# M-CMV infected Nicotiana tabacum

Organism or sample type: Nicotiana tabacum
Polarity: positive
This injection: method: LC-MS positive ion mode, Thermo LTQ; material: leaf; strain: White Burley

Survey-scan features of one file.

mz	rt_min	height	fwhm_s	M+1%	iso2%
289.2	0.82	1.3e4	3	-	-
542.1	0.82	9.4e3	2	-	-
884.1	0.82	9.2e3	2	-	-
343.0	0.83	3.9e4	2	16	-
738.0	0.83	3.4e4	2	32	10
684.8	0.83	2.2e4	2	-	-
326.1	0.83	1.6e4	3	-	-
324.4	0.83	1.3e4	3	-	-
396.2	0.83	1.0e4	4	-	-
277.3	0.84	4.5e4	5	-	-
179.2	0.84	4.2e4	2	-	-
246.3	0.84	1.5e4	5	-	-
218.2	0.84	1.2e4	2	-	-
445.1	0.84	1.1e4	13	-	-
264.3	0.85	3.7e4	2	-	-
380.0	0.85	1.9e4	2	-	-
265.3	0.85	1.3e4	3	-	-
283.2	0.85	1.2e4	2	-	-
474.8	0.85	1.0e4	3	13	-
306.2	0.85	9.2e3	4	-	-
254.4	0.86	1.9e4	2	-	-
247.4	0.86	1.7e4	6	-	-
684.2	0.86	3.1e4	2	17	9
182.1	0.86	3.0e4	4	-	-
162.1	0.87	2.8e4	2	-	-
190.2	0.87	1.4e4	4	-	-
151.2	0.88	4.7e4	9	-	-
206.2	0.88	3.2e4	5	-	-
248.0	0.88	3.1e4	4	-	-
249.1	0.88	2.6e4	3	-	-
245.2	0.88	1.7e4	2	-	-
293.2	0.88	1.7e4	2	-	-
236.2	0.88	1.7e4	2	-	-
240.1	0.88	1.2e4	4	-	-
203.1	0.88	2.4e4	3	-	-
157.1	0.88	2.2e4	5	-	-
436.8	0.88	2.0e4	3	21	14
158.2	0.88	1.1e4	15	-	-
320.1	0.88	1.0e4	3	-	-
250.2	0.88	9.3e3	3	-	-
241.3	0.88	9.0e3	6	-	-
278.4	0.90	2.4e4	3	-	-
220.1	0.90	1.6e4	3	-	-
270.2	0.90	1.2e4	2	-	-
327.1	0.90	1.0e4	3	-	-
294.1	0.90	9.2e3	5	-	-
369.0	0.91	5.1e4	2	12	-
208.9	0.91	2.7e4	2	-	-
610.2	0.91	1.7e4	2	21	-
251.2	0.91	9.8e3	5	-	-
414.0	0.91	1.9e4	2	24	-
256.1	0.92	4.1e4	2	-	-
88.1	0.92	2.1e4	16	-	-
522.2	0.92	2.0e4	2	21	-
276.2	0.92	1.0e4	3	-	-
303.1	0.93	2.0e4	2	-	-
212.1	0.93	2.6e4	2	-	-
265.9	0.93	1.0e4	10	-	-
341.2	0.94	3.1e4	2	24	-
395.2	0.94	1.7e4	2	-	-
487.1	0.95	2.9e4	2	20	7
263.2	0.95	1.0e4	4	-	-
265.2	0.95	8.8e3	4	-	-
396.1	0.95	2.3e4	2	32	-
235.1	0.95	1.5e4	4	-	-
515.5	0.95	1.1e4	2	22	-
400.1	0.96	3.0e4	2	22	-
192.1	0.96	2.2e4	2	-	-
220.1	0.97	5.3e4	2	21	-
91.0	0.97	2.7e4	32	-	-
233.1	0.97	1.8e4	3	-	-
208.1	0.98	2.2e4	4	-	-
233.3	0.98	1.2e4	4	-	-
446.2	0.98	1.2e4	2	-	-
484.3	0.98	1.1e4	2	29	16
219.2	0.99	4.3e4	3	-	-
186.1	0.99	3.9e4	7	-	-
174.1	0.99	3.8e4	3	-	-
217.2	0.99	2.1e4	3	-	-
86.0	0.99	2.0e4	2	-	-
346.0	1.01	3.3e4	2	16	-
391.2	1.01	1.6e4	20	-	-
522.1	1.01	1.1e4	3	-	-
196.0	1.01	1.5e4	12	-	-
189.2	1.03	2.0e4	3	-	-
164.1	1.04	3.1e4	9	-	-
253.1	1.04	1.0e4	3	-	-
87.0	1.05	3.6e4	2	-	-
128.1	1.05	3.4e4	2	-	-
238.1	1.06	3.2e4	2	16	-
235.0	1.06	2.0e4	2	-	-
234.1	1.06	1.4e4	13	-	-
233.1	1.06	1.1e4	2	-	-
427.0	1.06	4.0e4	2	24	-
297.0	1.06	1.8e4	2	-	-
222.1	1.06	1.2e4	11	-	-
245.2	1.07	1.2e4	2	-	-
390.0	1.07	1.2e4	2	-	-
317.9	1.07	1.1e4	2	-	-
243.0	1.08	1.3e4	2	-	-
447.3	1.08	1.3e4	2	-	-
247.3	1.08	1.0e4	2	-	-
448.0	1.08	3.2e4	2	-	-
338.1	1.08	1.9e4	3	-	-
518.2	1.09	1.5e4	1	52	23
130.1	1.10	5.6e4	2	-	-
321.5	1.10	1.6e4	2	-	-
169.0	1.11	4.2e4	4	-	-
107.0	1.11	3.9e4	2	-	-
510.0	1.11	3.3e4	2	-	-
661.4	1.11	2.9e4	2	-	-
225.9	1.11	2.0e4	2	-	-
175.1	1.11	1.7e4	3	-	-
513.1	1.11	1.1e4	2	-	-
476.9	1.11	9.8e3	2	-	-
430.9	1.12	4.1e4	3	33	8
263.2	1.12	1.2e4	3	-	-
449.2	1.12	1.1e4	4	-	-
403.0	1.12	1.1e4	2	-	-
237.0	1.12	1.0e4	3	-	-
358.1	1.12	9.4e3	3	-	-
114.1	1.13	3.8e4	2	-	-
215.1	1.13	3.7e4	2	-	-
229.2	1.14	5.1e4	2	25	29
220.2	1.14	1.2e4	3	-	-
392.1	1.14	1.2e4	3	-	-
549.8	1.14	1.1e4	2	-	-
216.2	1.14	1.0e4	3	-	-
120.2	1.14	9.9e3	2	-	-
300.1	1.14	9.2e3	5	-	-
357.1	1.15	1.9e4	2	-	-
344.1	1.15	1.6e4	2	-	-
177.1	1.15	1.1e4	2	-	-
286.3	1.15	2.0e4	2	-	-
624.2	1.15	1.9e4	2	-	-
423.1	1.16	4.5e4	1	21	-
363.0	1.16	2.5e4	2	22	-
314.2	1.16	1.5e4	3	-	-
106.2	1.16	1.5e4	2	-	-
322.8	1.16	1.2e4	3	-	-
211.1	1.16	8.8e3	2	-	-
589.0	1.17	4.0e4	3	43	-
117.0	1.17	2.4e4	14	-	-
236.1	1.17	1.8e4	9	-	-
456.0	1.17	9.0e3	3	-	-
440.8	1.18	3.7e4	7	-	-
278.4	1.18	2.2e4	3	-	-
638.2	1.18	1.3e4	3	-	-
440.0	1.19	9.9e3	3	-	-
235.3	1.20	1.8e4	5	-	-
441.8	1.20	9.6e3	3	-	-
80.2	1.21	2.5e4	2	-	-
111.0	1.21	2.2e4	2	-	-
235.8	1.21	2.1e4	4	-	-
237.0	1.21	1.9e4	2	-	-
323.2	1.22	1.9e4	2	-	-
243.1	1.23	8.8e3	6	-	-
229.2	1.24	1.1e4	5	-	-
160.2	1.25	3.2e4	7	-	-
224.1	1.25	1.7e4	6	-	-
247.1	1.25	1.2e4	7	-	-
333.1	1.25	9.1e3	2	-	-
170.1	1.25	3.3e4	4	-	-
110.7	1.25	2.6e4	3	-	-
138.1	1.25	2.4e4	2	-	-
314.1	1.25	1.3e4	3	-	-
190.1	1.26	2.3e4	3	-	-
352.2	1.26	1.8e4	2	-	-
292.2	1.27	3.0e4	3	23	15
258.2	1.27	1.1e4	5	-	-
438.0	1.27	5.1e4	5	-	-
193.1	1.27	3.5e4	5	-	-
215.1	1.27	2.4e4	8	-	-
522.1	1.27	2.0e4	3	22	-
192.1	1.27	1.3e4	7	-	-
376.0	1.27	1.0e4	2	-	-
316.0	1.28	4.8e4	2	17	-
450.0	1.28	1.7e4	2	-	-
237.0	1.28	1.5e4	3	-	-
341.3	1.28	3.0e4	2	-	-
227.1	1.28	1.9e4	7	-	-
344.2	1.28	1.3e4	3	-	-
230.2	1.28	1.3e4	4	-	-
346.2	1.28	9.1e3	4	-	-
96.0	1.29	2.2e4	4	-	-
482.3	1.30	3.6e4	2	17	-
245.1	1.30	2.4e4	4	-	-
339.9	1.30	1.2e4	2	-	-
296.2	1.30	1.0e4	3	-	-
320.2	1.30	1.0e4	2	-	-
303.5	1.30	8.8e3	4	-	-
439.0	1.31	5.5e4	2	28	-
320.9	1.31	4.6e4	2	-	-
234.0	1.31	3.2e4	2	-	-
321.9	1.31	2.9e4	2	-	-
366.1	1.31	2.6e4	2	21	-
245.2	1.31	2.3e4	3	-	-
107.1	1.31	2.1e4	2	-	-
267.0	1.31	1.9e4	2	-	-
95.6	1.31	1.6e4	2	-	-
